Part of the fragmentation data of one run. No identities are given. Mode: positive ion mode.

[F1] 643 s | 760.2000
223.0636:57 225.0403:68 281.0522:20 285.0072:21 297.0775:21 299.0625:81 355.0695:100 356.0726:50 357.0707:38 429.0830:29

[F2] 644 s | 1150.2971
355.0705:100 356.0650:29 359.0287:34 371.1010:55 415.0372:58 429.0902:36 430.0920:39 475.0081:33 489.0537:49 563.0757:29

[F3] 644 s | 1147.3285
299.0660:41 355.0710:100 357.0578:33 359.0311:46 360.0295:44 371.1017:88 415.0405:35 429.0848:75 489.0601:57 564.0742:34

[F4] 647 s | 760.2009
223.0661:28 281.0524:18 285.0121:25 297.0835:16 299.0620:50 300.0639:19 355.0707:100 356.0708:32 359.0304:23 371.1020:19

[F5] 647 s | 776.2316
239.0993:33 299.0628:71 300.0635:29 355.0709:100 356.0692:56 357.0647:32 359.0205:35 360.0265:36 415.0362:35 694.0042:77

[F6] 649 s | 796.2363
237.0796:69 238.0806:42 299.0617:49 300.0642:33 355.0710:73 356.0706:64 357.0685:100 358.0672:39 359.0305:40 361.0260:48

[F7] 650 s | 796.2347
237.0804:67 299.0619:41 301.0584:49 355.0701:63 356.0723:56 357.0697:100 358.0714:42 359.0270:37 360.0276:38 361.0268:52

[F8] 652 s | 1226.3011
299.0625:32 355.0686:100 360.0307:25 371.0975:29 372.0969:23 474.9978:22 491.0494:23 563.0771:34 564.0770:25 566.0816:20

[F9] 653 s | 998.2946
223.0596:26 281.0522:34 299.0646:27 341.0244:35 355.0739:100 356.0691:52 357.0629:27 371.0979:30 429.0880:45 430.0914:38

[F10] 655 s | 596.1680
221.0895:33 239.0933:36 267.0033:61 281.0515:29 282.0490:28 285.0106:43 299.0622:44 355.0717:100 356.0741:35 357.0785:51

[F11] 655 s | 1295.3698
225.0434:25 355.0696:100 357.0640:50 371.1006:48 372.1014:39 373.1037:29 429.0856:82 431.0847:33 445.1232:51 447.1077:50

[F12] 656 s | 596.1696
239.0944:55 266.9997:21 285.0097:45 299.0660:100 355.0686:47 356.0773:38 357.0687:23 400.9873:19 415.0387:25 418.9948:37

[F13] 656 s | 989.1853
357.0737:6 416.0369:4 435.0663:3 543.1229:5 929.2242:100 930.2303:86 931.2275:65 932.2270:49 933.2225:19 934.2250:4

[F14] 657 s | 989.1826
355.0697:4 927.2413:3 929.2247:100 930.2280:97 931.2208:70 932.2294:40 933.2196:19 934.2261:12

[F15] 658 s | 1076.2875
223.0647:45 299.0611:59 355.0697:100 356.0688:53 357.0699:28 359.0287:24 371.0990:43 429.0901:79 430.0890:24 431.0891:25

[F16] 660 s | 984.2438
299.0587:32 355.0717:100 356.0692:33 372.1037:27 415.0380:43 477.0021:28 563.0711:46 927.2349:25 928.2464:25 929.2331:41

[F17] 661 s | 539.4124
175.0150:96 267.2144:33 282.2773:91 283.2915:32 299.0648:82 300.0638:100 326.9634:30 356.0725:30 357.2002:55 536.6069:95

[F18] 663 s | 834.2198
223.0635:18 251.0882:12 259.0945:12 285.0098:24 299.0590:52 355.0698:100 357.0678:16 359.0299:20 360.0391:32 430.0886:12

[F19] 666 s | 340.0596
197.0736:5 210.1242:9 225.0419:19 256.2593:5 305.2294:13 322.0533:7 340.0603:100

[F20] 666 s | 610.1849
221.0884:12 239.1010:15 266.9988:20 281.0534:14 285.0082:19 299.0610:36 311.2591:11 344.9788:13 355.0688:100 356.0716:26

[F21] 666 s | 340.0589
197.0522:11 293.1946:7 305.0915:6 310.1288:8 340.0593:100

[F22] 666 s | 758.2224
221.0862:36 239.0964:53 281.0498:59 299.0617:97 344.9735:36 355.0750:44 356.0740:39 359.0311:100 416.0327:44 429.0815:37

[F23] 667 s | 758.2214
221.0883:24 239.0971:45 299.0611:100 341.0197:34 355.0727:60 359.0292:60 360.0318:36 361.0271:26 415.0374:40 416.0382:24

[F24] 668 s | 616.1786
241.0921:33 286.0107:33 287.0076:57 288.0092:30 300.0618:36 301.0599:53 356.0717:46 357.0694:100 358.0689:85 359.0652:47

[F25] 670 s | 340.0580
241.9009:16 340.0626:100

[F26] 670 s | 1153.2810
299.0626:40 355.0709:100 356.0697:80 357.0694:70 371.1001:52 372.1031:39 373.0971:43 431.0876:58 1151.2759:38 1153.2766:47

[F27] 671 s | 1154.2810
355.0681:100 356.0744:56 357.0669:93 371.0986:57 373.1032:55 430.0865:60 431.0855:78 1151.2823:64 1152.2822:88 1154.2784:55

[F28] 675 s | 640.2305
181.0493:4 223.0652:9 228.0189:4 237.0784:100 237.1127:6 238.0768:11 239.0741:8 240.0793:4 299.0685:5 311.0969:11

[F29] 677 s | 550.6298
191.1853:2 225.0411:4 285.0081:4 298.3436:5 371.2395:2 412.2284:3 482.9849:2 545.9727:3 547.4993:2 550.6276:100

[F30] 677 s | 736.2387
223.0605:5 224.0617:4 225.0767:5 237.0793:100 238.0817:52 239.0772:69 240.0805:17 241.0745:7 300.0685:3 313.1012:4

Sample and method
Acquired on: maXis
Sample: method: C18 reversed phase, ESI, maXis Q-TOF; run type: blank
Dataset: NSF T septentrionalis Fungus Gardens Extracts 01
